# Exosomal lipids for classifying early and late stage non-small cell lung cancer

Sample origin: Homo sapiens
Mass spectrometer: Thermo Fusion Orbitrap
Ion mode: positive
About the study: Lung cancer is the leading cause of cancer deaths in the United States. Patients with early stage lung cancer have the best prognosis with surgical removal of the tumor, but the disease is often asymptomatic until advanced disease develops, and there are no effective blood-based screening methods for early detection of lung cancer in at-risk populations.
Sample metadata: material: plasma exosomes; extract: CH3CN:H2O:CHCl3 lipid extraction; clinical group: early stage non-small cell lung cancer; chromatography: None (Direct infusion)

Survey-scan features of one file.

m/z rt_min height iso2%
352.160 3.66 6.1e4 -
459.416 3.66 5.9e4 -
359.204 3.66 5.8e4 -
342.212 3.66 5.6e4 -
583.470 3.75 2.1e5 -
585.428 3.75 1.5e5 -
1214.186 3.75 1.1e5 -
759.221 3.75 9.8e4 -
652.500 3.75 8.5e4 -
582.465 3.75 7.8e4 -
561.331 3.75 7.5e4 -
369.384 3.75 7.5e4 -
411.431 3.75 7.0e4 -
562.343 3.75 6.7e4 -
203.106 3.75 6.4e4 -
611.184 3.75 6.1e4 -
808.585 3.84 4.9e5 -
331.224 3.84 1.9e5 -
430.244 3.84 1.7e5 -
694.496 3.84 1.6e5 -
299.162 3.84 1.3e5 -
303.193 3.84 9.8e4 -
463.150 3.84 7.7e4 -
409.312 3.84 7.4e4 -
881.836 3.84 7.2e4 -
228.232 3.84 7.2e4 -
485.358 3.84 6.8e4 -
199.169 3.93 1.1e5 -
1214.171 3.93 9.1e4 -
520.421 3.93 8.9e4 -
304.248 3.93 7.4e4 -
447.117 3.93 7.0e4 -
548.364 3.93 6.9e4 -
780.553 4.20 9.9e4 -
671.574 4.29 6.3e5 16
696.607 4.29 2.8e5 -
661.532 4.29 8.6e4 -
690.567 4.29 8.0e4 -
663.548 4.29 7.0e4 -
682.640 4.29 5.5e4 -
898.734 4.29 4.2e4 -
834.754 4.29 4.2e4 -
685.532 4.38 8.3e4 -
156.138 4.38 5.5e4 -
1214.490 4.47 1.2e5 -
687.548 4.56 6.6e5 -
261.185 4.56 1.1e5 -
689.555 4.56 8.5e4 -
852.801 4.74 1.1e5 -
429.089 4.74 5.9e4 -
207.174 4.91 5.9e5 -
169.086 4.91 4.0e5 -
225.148 4.91 2.1e5 -
234.185 4.91 1.2e5 -
274.274 4.91 7.9e4 -
284.186 4.91 7.4e4 -
1214.549 4.91 6.0e4 -
298.274 4.91 5.7e4 -
180.115 4.91 5.3e4 -
185.117 4.91 4.9e4 -
300.217 4.91 4.4e4 -
253.180 5.00 8.7e5 -
270.206 5.00 4.0e5 -
237.185 5.00 3.7e5 -
209.154 5.00 2.7e5 -
239.164 5.00 1.6e5 -
328.248 5.00 1.4e5 -
181.122 5.00 1.3e5 -
225.185 5.00 9.7e4 -
242.175 5.00 8.8e4 -
188.128 5.00 8.2e4 -
236.177 5.00 8.0e4 -
288.180 5.00 6.7e4 -
227.164 5.00 6.5e4 -
197.154 5.00 5.3e4 -
258.206 5.00 4.4e4 -
418.265 5.09 4.2e4 -
151.112 5.27 9.5e4 -
291.157 5.36 1.9e5 -
252.167 5.36 8.2e4 -
208.178 5.36 8.0e4 -
1214.367 5.36 7.9e4 -
730.677 5.36 6.8e4 -
632.567 5.36 6.2e4 -
244.154 5.36 5.9e4 -
409.312 5.36 5.0e4 -
642.605 5.36 4.4e4 -
349.178 5.45 9.8e4 -
183.102 5.45 9.6e4 -
1214.328 5.45 6.8e4 -
274.201 5.45 5.7e4 -
311.222 5.45 4.9e4 -
728.692 5.45 4.0e4 -
671.574 5.54 7.5e5 12
685.436 5.54 3.3e5 -
673.590 5.54 2.7e5 -
291.136 5.54 2.3e5 -
275.162 5.54 2.1e5 -
1214.392 5.54 1.3e5 -
645.558 5.54 1.2e5 -
